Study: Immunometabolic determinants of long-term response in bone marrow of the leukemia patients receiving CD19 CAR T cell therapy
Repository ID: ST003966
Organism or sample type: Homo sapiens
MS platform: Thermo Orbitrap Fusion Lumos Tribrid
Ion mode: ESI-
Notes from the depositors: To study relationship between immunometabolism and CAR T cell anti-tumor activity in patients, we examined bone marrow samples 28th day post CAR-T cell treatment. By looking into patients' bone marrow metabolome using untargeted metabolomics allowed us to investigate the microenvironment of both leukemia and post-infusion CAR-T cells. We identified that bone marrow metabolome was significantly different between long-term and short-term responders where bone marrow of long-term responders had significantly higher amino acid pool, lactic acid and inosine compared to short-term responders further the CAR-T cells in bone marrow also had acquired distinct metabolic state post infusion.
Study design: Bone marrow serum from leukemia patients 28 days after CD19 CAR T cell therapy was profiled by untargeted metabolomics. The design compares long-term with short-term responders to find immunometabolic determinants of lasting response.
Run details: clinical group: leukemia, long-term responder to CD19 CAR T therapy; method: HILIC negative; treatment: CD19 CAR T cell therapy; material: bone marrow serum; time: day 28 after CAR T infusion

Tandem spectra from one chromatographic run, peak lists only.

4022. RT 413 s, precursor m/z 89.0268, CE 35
m/z 41.0029,259;43.0185,1000;71.0134,22;87.0083,13;89.0240,523.

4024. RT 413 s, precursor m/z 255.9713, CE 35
m/z 59.0135,1000;60.0168,428;157.9936,17.

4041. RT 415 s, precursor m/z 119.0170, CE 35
m/z 59.0134,1000.

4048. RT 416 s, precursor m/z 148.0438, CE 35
m/z 46.9957,1000.

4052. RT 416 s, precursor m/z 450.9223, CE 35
m/z 59.0134,1000;156.9902,743;178.2937,13.

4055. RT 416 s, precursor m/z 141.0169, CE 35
m/z 59.0134,1000.

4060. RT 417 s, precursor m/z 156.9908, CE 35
m/z 59.0134,1000.

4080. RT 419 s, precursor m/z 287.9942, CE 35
m/z 59.0134,1000;143.9514,28;203.9723,34;227.9726,17.

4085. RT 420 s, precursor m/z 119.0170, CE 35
m/z 59.0134,1000.

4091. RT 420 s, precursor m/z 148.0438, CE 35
m/z 46.9957,1000.

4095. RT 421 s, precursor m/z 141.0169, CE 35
m/z 59.0134,1000.

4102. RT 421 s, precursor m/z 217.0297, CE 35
m/z 59.0134,1000;71.0133,10;89.0240,22;119.0169,20;174.9919,43.

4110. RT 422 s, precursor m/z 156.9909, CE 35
m/z 59.0134,1000.

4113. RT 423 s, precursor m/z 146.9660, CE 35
m/z 57.9753,14;59.0134,20;61.9879,1000;89.0239,19;99.0446,32.

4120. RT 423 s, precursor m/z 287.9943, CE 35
m/z 59.0134,1000;143.9514,37;203.9722,33;227.9721,18.

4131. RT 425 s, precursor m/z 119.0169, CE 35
m/z 59.0134,1000.

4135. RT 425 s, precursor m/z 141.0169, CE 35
m/z 59.0134,1000.

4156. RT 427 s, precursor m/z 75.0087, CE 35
m/z 72.9928,70;75.0083,1000.

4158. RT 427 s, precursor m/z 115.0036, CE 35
m/z 40.0051,23;41.0029,1000;41.9982,46;42.0689,24;43.0185,742;44.9978,418;53.0030,37;59.0135,60;68.9954,267;71.0134,782;71.0498,115;96.9759,30;97.9308,167;99.1353,23;115.0032,65.

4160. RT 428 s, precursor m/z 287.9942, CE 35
m/z 59.0134,1000;143.9514,32;203.9724,29;227.9722,15.

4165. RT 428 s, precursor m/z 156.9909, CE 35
m/z 59.0134,1000;75.0084,12.

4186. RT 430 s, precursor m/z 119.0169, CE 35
m/z 59.0134,1000.

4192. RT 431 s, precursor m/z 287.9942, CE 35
m/z 59.0134,1000;60.0168,123;124.1211,10;144.9515,21.

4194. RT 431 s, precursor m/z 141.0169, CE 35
m/z 59.0134,1000.

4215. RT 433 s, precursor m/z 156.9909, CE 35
m/z 41.9981,13;59.0134,1000;96.9757,15.

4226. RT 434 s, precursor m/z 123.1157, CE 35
m/z 77.0878,24;79.9569,42;84.1107,22;95.0133,29;123.1150,1000.

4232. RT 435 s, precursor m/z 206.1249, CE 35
m/z 59.0134,105;124.1213,1000.

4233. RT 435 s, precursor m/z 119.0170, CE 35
m/z 59.0134,1000.

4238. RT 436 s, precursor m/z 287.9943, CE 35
m/z 59.0134,196;124.1213,1000;141.0163,23;206.1241,89.

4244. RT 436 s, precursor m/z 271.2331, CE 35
m/z 124.1213,1000;125.1246,10;271.2306,24.

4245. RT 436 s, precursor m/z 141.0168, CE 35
m/z 59.0134,921;60.0168,1000.

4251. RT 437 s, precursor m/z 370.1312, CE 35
m/z 59.0134,112;124.1213,1000;141.0163,71;206.1241,290.

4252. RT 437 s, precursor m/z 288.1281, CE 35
m/z 59.0134,131;124.1213,1000;141.0162,21;206.1241,92.

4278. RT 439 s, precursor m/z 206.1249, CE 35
m/z 41.9982,14;59.0134,121;124.1213,1000.

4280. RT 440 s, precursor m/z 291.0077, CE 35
m/z 59.0134,1000;105.0005,11;127.0007,510;141.0163,237.

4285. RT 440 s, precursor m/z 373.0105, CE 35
m/z 59.0134,688;127.0006,1000;141.0163,747;209.0034,14;223.0187,12.

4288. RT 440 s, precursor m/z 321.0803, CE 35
m/z 59.0134,1000;75.0084,16;141.0163,440.

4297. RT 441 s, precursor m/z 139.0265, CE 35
m/z 41.9982,1000;43.5761,485;44.1143,435;44.7647,394;51.8488,480;57.1665,472;61.9966,446;64.4860,453;67.5591,395;68.8756,452;71.8204,417;93.5996,414;97.5072,435;105.9896,525;106.2275,432;108.7670,446;116.3916,417.

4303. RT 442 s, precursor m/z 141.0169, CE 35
m/z 59.0134,1000.

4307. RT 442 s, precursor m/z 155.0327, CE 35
m/z 59.0134,1000;73.0291,361.

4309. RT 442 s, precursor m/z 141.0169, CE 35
m/z 59.0134,1000;60.0168,974.

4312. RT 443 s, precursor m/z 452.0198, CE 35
m/z 59.0134,68;79.9570,11;124.0068,1000;124.1213,198;141.0163,112;206.0096,279;206.1241,167.

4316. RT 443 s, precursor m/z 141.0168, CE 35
m/z 40.0083,19;59.0134,1000;60.0168,83;61.0177,856;98.0777,18.

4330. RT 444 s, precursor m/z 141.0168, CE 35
m/z 41.0030,25;59.0134,1000;60.0168,123;61.0177,924;71.0135,37;84.9664,20.

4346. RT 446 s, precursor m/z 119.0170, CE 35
m/z 59.0134,1000.

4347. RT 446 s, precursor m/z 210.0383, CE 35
m/z 59.0135,15;84.0452,10;128.0347,1000.

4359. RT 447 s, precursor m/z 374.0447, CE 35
m/z 59.0135,18;128.0350,1000;141.0167,13;150.0169,15;210.0381,142.

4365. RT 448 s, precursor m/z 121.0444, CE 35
m/z 59.0134,60;61.0177,58;77.0542,1000;102.0271,40;121.0439,97.

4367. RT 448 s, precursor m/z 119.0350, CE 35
m/z 59.0134,1000.

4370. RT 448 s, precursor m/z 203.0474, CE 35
m/z 77.0542,1000;102.0271,55;121.0439,609;143.0258,15.

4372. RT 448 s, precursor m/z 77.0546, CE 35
m/z 43.9170,15;47.2447,14;47.5377,14;50.7284,15;55.8638,13;59.0134,976;77.0541,1000.

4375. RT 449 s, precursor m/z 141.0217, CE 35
m/z 59.0134,1000.

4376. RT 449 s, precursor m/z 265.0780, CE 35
m/z 77.0542,558;102.0271,52;121.0439,1000.

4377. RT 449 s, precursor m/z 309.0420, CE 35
m/z 77.0542,79;123.0027,54;141.0133,23;143.0257,1000;145.0300,14;240.0475,40;307.0284,15;309.0410,86.

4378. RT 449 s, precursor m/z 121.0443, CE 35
m/z 60.0168,11;61.0177,14;62.0211,12;77.0542,337;78.0575,1000;103.0305,54.

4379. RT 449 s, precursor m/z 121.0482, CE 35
m/z 59.0135,20;61.0177,18;77.0542,1000;102.0271,41.

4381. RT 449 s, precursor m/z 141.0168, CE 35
m/z 59.0134,1000.

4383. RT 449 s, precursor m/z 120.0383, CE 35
m/z 59.0135,985;60.0168,1000;76.0479,64;77.9692,11.

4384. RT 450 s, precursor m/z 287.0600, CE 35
m/z 59.0134,74;68.9954,14;77.0542,417;102.0271,49;112.9849,10;121.0439,1000;143.0257,32.

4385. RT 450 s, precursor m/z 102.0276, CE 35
m/z 41.9981,1000;59.0135,64.
